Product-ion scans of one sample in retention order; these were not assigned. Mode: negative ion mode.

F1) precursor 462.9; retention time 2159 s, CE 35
219.0:5 221.0:6 394.9:6 403.1:6 404.1:16 404.8:100 405.8:15 415.7:4 417.1:5

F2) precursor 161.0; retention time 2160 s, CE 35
89.0:7 92.9:6 96.5:7 115.0:4 115.9:6 116.7:7 125.0:36 125.9:6 127.0:4 129.7:4 131.0:18 131.9:3 132.8:5 160.9:100

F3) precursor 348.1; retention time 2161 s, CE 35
207.0:97 208.1:4 279.0:7 290.9:39 304.0:100 305.2:6

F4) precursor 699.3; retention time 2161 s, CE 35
491.3:23 538.0:5 593.1:8 631.5:4 640.8:7 642.8:9 652.1:12 653.0:100 654.2:13 655.3:6 666.2:5

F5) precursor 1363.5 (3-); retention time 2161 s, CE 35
1315.9:32 1319.4:27 1321.3:23 1326.9:68 1327.9:33 1330.4:100 1331.5:57 1335.3:28 1336.9:41 1337.9:43 1340.1:23 1341.1:68 1341.8:77 1342.7:69

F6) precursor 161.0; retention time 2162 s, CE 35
73.3:1 89.1:3 96.7:7 113.1:4 114.3:1 115.0:7 117.1:2 125.0:33 126.0:5 132.0:2 133.0:4 160.9:100

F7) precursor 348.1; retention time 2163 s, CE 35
206.9:100 278.9:6 290.9:36 303.9:100 305.0:9

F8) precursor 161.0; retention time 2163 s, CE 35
71.1:4 84.9:3 89.0:6 125.0:72 126.9:4 131.0:8 142.9:10 160.9:100

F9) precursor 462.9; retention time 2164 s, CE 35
219.0:7 220.8:6 394.7:6 404.2:23 404.9:100 405.9:16 415.9:5

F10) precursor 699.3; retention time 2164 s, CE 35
491.3:29 538.1:9 593.1:9 619.1:11 640.3:13 641.0:11 642.8:16 652.0:25 652.9:100 653.9:13 655.2:9 666.1:18 667.2:25 680.5:8

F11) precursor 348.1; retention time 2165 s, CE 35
207.0:96 208.1:5 278.9:7 290.8:38 304.0:100 305.0:7

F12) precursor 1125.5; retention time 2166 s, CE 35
525.3:23 709.9:25 818.0:23 963.2:36 1046.8:34 1069.6:27 1077.4:100 1078.5:32 1079.3:25 1086.7:23 1103.4:37 1104.4:64 1105.2:28 1108.5:30

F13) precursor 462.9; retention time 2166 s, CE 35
403.9:17 404.8:100 405.8:13

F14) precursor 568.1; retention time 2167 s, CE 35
206.9:21 218.8:4 304.1:23 347.9:100 484.2:4 498.8:5 499.9:7 500.8:11 520.7:9 521.6:11 522.6:12

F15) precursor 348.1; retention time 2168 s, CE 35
207.0:94 208.0:6 278.9:7 290.9:37 304.0:100 305.1:5

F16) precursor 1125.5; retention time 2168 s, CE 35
877.1:17 880.8:24 904.8:22 961.4:32 963.2:26 1028.4:17 1077.5:47 1079.4:30 1080.1:16 1089.4:23 1103.3:100 1104.6:34 1105.4:37 1106.3:25

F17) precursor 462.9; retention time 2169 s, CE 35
218.9:6 220.9:6 394.9:6 404.0:23 404.8:100 405.8:20 415.6:8 417.0:4

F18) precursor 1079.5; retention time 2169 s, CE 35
755.2:13 756.3:7 915.4:8 916.6:8 917.3:100 918.4:42 1031.3:6

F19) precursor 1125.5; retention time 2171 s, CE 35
573.6:22 849.8:17 854.6:19 903.9:22 916.0:17 943.6:17 961.2:29 1077.3:49 1078.6:100 1079.4:26 1087.2:21 1103.5:37 1105.0:43 1106.1:52

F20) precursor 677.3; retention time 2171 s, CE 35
520.1:11 599.2:7 615.1:7 617.1:100 618.2:33 627.1:8 643.1:47 644.2:21 645.2:31 646.3:12 659.2:66 660.3:25

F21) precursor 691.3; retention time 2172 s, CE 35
335.1:11 409.1:100 410.2:21 589.1:6 621.9:4 631.0:4 643.1:9 644.0:7 645.0:9 645.9:9 657.1:4 673.6:9

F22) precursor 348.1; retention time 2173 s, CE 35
207.0:98 208.1:4 278.9:8 290.9:41 304.0:100 305.0:8

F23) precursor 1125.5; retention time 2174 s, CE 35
745.0:27 804.9:22 903.2:23 917.0:24 920.5:34 963.7:34 974.6:22 1036.5:37 1065.3:28 1077.6:67 1079.5:100 1090.2:26 1103.3:66 1104.5:24

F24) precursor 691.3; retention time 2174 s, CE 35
335.1:9 409.2:100 410.3:25 528.9:7 589.1:7 589.9:6 631.2:8 643.0:5 643.8:7 644.7:7 645.4:7 657.1:10 659.2:5 673.3:5

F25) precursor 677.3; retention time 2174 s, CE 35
520.2:10 521.1:4 585.2:5 599.3:5 615.1:5 617.2:100 618.2:25 631.0:8 643.1:56 644.1:17 645.1:26 646.2:10 659.1:67 660.2:21

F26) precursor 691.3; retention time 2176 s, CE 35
265.2:5 335.1:5 409.1:100 410.2:23 529.0:7 589.0:9 613.2:4 631.1:6 643.3:4 644.1:10 645.0:5 646.0:6 657.2:7 673.4:5

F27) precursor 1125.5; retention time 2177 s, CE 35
822.2:55 850.4:42 903.2:47 956.2:26 962.4:57 1001.6:31 1077.1:40 1078.0:83 1079.1:100 1081.4:27 1092.7:29 1103.5:97 1105.1:43 1106.5:94

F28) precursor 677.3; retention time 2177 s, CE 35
520.1:10 585.2:6 599.2:12 615.1:9 617.1:100 618.2:34 627.2:6 630.9:8 643.1:57 644.1:19 645.2:26 646.2:8 659.1:63 660.2:20

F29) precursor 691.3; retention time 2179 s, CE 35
335.0:10 409.2:100 410.1:20 529.4:4 589.2:6 645.0:6 646.1:5 657.0:7 658.2:4

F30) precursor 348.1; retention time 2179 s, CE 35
207.0:100 208.1:4 278.9:6 290.8:34 304.1:95 305.1:6

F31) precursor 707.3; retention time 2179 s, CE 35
550.1:7 643.1:13 644.2:5 647.1:8 675.1:100 676.2:39

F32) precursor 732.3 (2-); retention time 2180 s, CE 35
686.1:46 686.9:10 698.1:6 709.0:100 709.7:32

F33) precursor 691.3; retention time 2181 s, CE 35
265.2:5 335.1:12 409.2:100 410.1:20 589.2:5 631.2:8 643.6:9 644.7:10 645.7:6 646.9:7 657.2:18 658.0:6 659.1:6 673.0:5

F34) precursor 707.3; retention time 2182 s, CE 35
550.1:7 643.1:14 644.1:6 647.2:5 675.1:100 676.2:40

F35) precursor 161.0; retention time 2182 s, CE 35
81.0:2 88.9:4 116.5:8 124.8:40 126.9:4 131.1:6 133.0:4 143.6:2 161.0:100

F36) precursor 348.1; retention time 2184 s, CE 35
206.9:100 208.1:5 278.9:7 290.8:42 304.0:100 305.1:7

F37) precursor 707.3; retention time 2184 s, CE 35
550.1:5 643.1:11 647.1:6 675.1:100 676.2:37 689.1:4

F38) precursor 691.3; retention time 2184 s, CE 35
335.2:55 409.1:100 410.3:22 599.1:15 621.6:20 622.7:17 631.4:31 643.7:20 644.7:16 645.6:18 657.2:38 658.3:17 659.2:17 673.3:15

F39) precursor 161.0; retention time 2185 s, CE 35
88.7:4 97.2:5 112.9:10 114.2:5 115.0:11 125.0:94 131.1:5 133.8:6 141.1:5 160.9:100

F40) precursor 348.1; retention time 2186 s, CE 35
207.0:100 208.1:6 278.8:7 290.9:40 304.0:96 305.1:6

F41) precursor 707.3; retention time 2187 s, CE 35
550.1:6 615.1:4 643.1:12 644.0:6 675.1:100 676.2:37

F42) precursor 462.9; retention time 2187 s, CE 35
218.9:4 220.9:6 394.7:6 404.0:19 404.8:100 405.8:17 416.9:5

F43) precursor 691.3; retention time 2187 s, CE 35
335.1:100 409.3:56 613.3:18 624.0:23 631.2:21 643.7:24 644.3:17 645.1:14 645.9:33 648.0:15 657.1:57 658.2:41 659.2:20 671.0:26

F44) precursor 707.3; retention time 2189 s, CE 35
462.9:4 550.1:6 643.2:13 644.2:4 647.2:5 660.7:5 672.9:4 675.1:100 676.2:44

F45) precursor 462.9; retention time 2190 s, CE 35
218.9:6 221.1:6 395.0:4 404.0:16 404.8:100 405.8:13

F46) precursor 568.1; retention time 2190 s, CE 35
207.0:34 218.8:5 304.0:15 323.0:4 325.0:5 347.9:100 432.9:5 498.6:7 499.4:6 500.6:19 509.8:5 510.9:6 521.7:6 523.0:6

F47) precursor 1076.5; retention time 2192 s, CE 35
1030.3:100

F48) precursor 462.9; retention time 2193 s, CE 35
218.9:5 221.0:6 403.7:16 404.8:100 405.9:12

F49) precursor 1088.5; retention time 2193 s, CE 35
1042.1:100

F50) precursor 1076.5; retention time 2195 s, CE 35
1030.3:100

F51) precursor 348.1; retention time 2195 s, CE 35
207.0:99 208.1:5 278.9:7 290.8:41 304.0:100 305.0:7

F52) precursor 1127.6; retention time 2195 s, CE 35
958.3:18 974.2:23 1030.2:37 1058.1:33 1079.4:34 1080.8:90 1081.5:100 1083.6:23 1090.2:22 1096.3:25 1105.5:30 1106.4:42 1108.5:18 1109.7:22

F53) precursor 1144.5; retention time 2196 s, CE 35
1098.2:100

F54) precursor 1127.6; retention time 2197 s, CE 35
928.5:11 964.4:8 1030.1:15 1058.6:8 1079.1:23 1081.0:60 1081.7:35 1082.3:11 1090.3:51 1091.4:13 1105.4:100 1106.2:41 1107.3:20 1108.5:12

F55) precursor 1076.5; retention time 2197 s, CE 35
1030.3:100

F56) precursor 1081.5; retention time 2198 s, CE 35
757.4:17 758.4:7 919.3:100 920.3:36

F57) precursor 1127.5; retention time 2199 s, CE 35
928.3:6 958.5:7 1079.6:6 1080.5:6 1081.5:20 1089.7:12 1090.4:35 1091.3:13 1092.3:9 1105.4:100 1106.4:50 1107.5:13

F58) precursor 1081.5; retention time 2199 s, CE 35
757.3:15 758.3:6 919.3:100 920.4:36

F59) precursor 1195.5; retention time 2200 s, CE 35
1032.2:6 1033.1:5 1081.3:100 1082.3:50 1083.3:9 1084.2:7 1103.4:7 1125.5:30 1126.4:8 1135.5:12 1137.0:4 1147.2:17 1148.3:42 1149.2:39

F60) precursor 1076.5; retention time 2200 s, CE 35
1030.3:100

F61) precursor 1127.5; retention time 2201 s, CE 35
928.3:25 929.3:5 930.4:5 958.4:21 959.4:6 1081.2:9 1090.3:97 1091.3:30 1092.1:9 1105.4:100 1106.4:60 1107.3:15 1108.4:7

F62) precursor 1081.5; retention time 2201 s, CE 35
757.3:17 758.4:7 919.3:100 920.4:40

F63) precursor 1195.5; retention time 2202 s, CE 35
1031.2:5 1081.3:100 1082.4:29 1083.3:9 1103.3:4 1125.4:27 1126.4:5 1127.5:5 1135.0:5 1147.2:10 1148.2:47 1149.1:47

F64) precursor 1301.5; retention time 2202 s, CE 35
1081.4:100

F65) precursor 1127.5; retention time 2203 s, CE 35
928.2:16 929.3:8 958.2:13 959.3:5 1090.2:100 1091.3:40 1092.4:12 1105.4:69 1106.4:57 1107.4:16

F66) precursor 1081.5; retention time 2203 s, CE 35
757.3:17 758.3:7 919.3:100 920.4:34

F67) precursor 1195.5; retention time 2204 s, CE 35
1031.5:4 1081.3:100 1082.4:38 1083.3:6 1125.3:17 1126.3:18 1147.2:9 1148.3:49 1149.1:34

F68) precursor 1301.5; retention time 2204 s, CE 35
1081.4:100

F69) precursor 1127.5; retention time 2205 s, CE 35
928.3:19 929.3:8 958.3:12 959.3:7 1089.7:6 1090.3:100 1091.3:45 1092.4:14 1105.4:67 1106.4:43 1107.4:21 1108.4:8

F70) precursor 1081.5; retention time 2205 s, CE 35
757.3:17 758.4:5 919.3:100 920.4:32

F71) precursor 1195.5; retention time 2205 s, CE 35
1081.3:100 1082.4:24 1083.4:8 1125.4:17 1126.4:7 1147.6:22 1148.3:46 1149.2:38

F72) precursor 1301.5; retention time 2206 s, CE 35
1081.3:100

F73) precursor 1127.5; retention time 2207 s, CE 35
928.2:20 929.4:6 958.2:12 959.4:8 1090.3:100 1091.4:39 1092.4:16 1105.4:45 1106.4:29 1107.4:20

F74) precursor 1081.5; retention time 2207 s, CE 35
757.3:15 758.4:5 919.3:100 920.3:36

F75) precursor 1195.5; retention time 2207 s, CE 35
1079.6:4 1080.6:5 1081.4:100 1082.4:26 1103.3:4 1125.5:16 1126.6:17 1127.6:6 1147.1:19 1147.7:4 1148.4:83 1149.3:49

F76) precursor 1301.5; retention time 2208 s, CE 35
1079.4:4 1081.3:100

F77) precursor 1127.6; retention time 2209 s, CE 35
928.2:19 929.4:9 958.2:16 959.3:5 960.4:5 1090.3:100 1091.3:44 1092.3:13 1105.4:57 1106.4:31 1107.4:13

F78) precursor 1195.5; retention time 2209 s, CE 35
1081.3:87 1082.4:28 1083.6:4 1125.4:16 1126.5:19 1127.6:7 1135.4:5 1136.7:5 1147.1:57 1148.3:100 1149.3:63

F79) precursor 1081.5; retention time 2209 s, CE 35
757.4:17 758.4:6 917.3:6 919.4:100 920.3:33

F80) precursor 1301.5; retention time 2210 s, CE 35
1079.4:8 1081.3:100

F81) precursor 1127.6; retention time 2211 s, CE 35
928.3:15 929.3:5 958.3:18 959.3:6 1081.4:11 1089.7:5 1090.3:100 1091.3:36 1092.3:12 1105.3:70 1106.4:29 1107.5:9

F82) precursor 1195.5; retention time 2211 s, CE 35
1031.3:7 1079.3:15 1081.3:100 1082.4:41 1083.2:10 1105.3:7 1125.4:30 1126.4:11 1127.3:6 1135.2:5 1136.5:5 1147.1:81 1148.1:96 1149.2:79

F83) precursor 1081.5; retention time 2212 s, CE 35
757.4:16 758.3:5 917.3:7 919.3:100 920.4:39

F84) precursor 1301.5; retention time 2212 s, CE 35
1079.3:12 1080.7:11 1081.3:100

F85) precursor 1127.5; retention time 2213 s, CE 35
928.4:9 929.4:9 930.2:4 958.1:17 1080.6:12 1081.4:23 1090.2:100 1091.3:32 1092.3:20 1105.3:81 1106.4:46 1107.5:15 1108.5:7

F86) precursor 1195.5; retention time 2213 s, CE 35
738.3:6 1031.2:7 1032.3:11 1033.2:12 1079.4:13 1081.3:89 1082.4:20 1083.4:7 1102.5:6 1125.3:25 1147.1:55 1148.2:100 1149.3:45 1150.3:8

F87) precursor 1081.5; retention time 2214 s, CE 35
757.4:15 758.4:6 917.3:7 919.3:100 920.3:37

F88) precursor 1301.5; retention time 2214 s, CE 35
1079.4:10 1080.7:9 1081.4:100

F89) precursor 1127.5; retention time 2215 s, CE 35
928.1:7 929.5:6 958.1:12 960.4:5 963.1:7 991.3:8 1079.6:6 1081.4:89 1090.3:100 1091.4:42 1092.3:9 1105.4:92 1106.3:59 1107.4:25

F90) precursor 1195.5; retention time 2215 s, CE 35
900.2:17 1014.3:14 1032.3:17 1062.5:33 1063.5:19 1081.3:45 1082.4:73 1125.5:16 1126.3:37 1147.0:57 1147.7:25 1148.4:45 1149.0:100 1150.1:17

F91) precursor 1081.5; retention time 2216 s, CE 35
757.4:16 758.4:5 919.3:100 920.3:32

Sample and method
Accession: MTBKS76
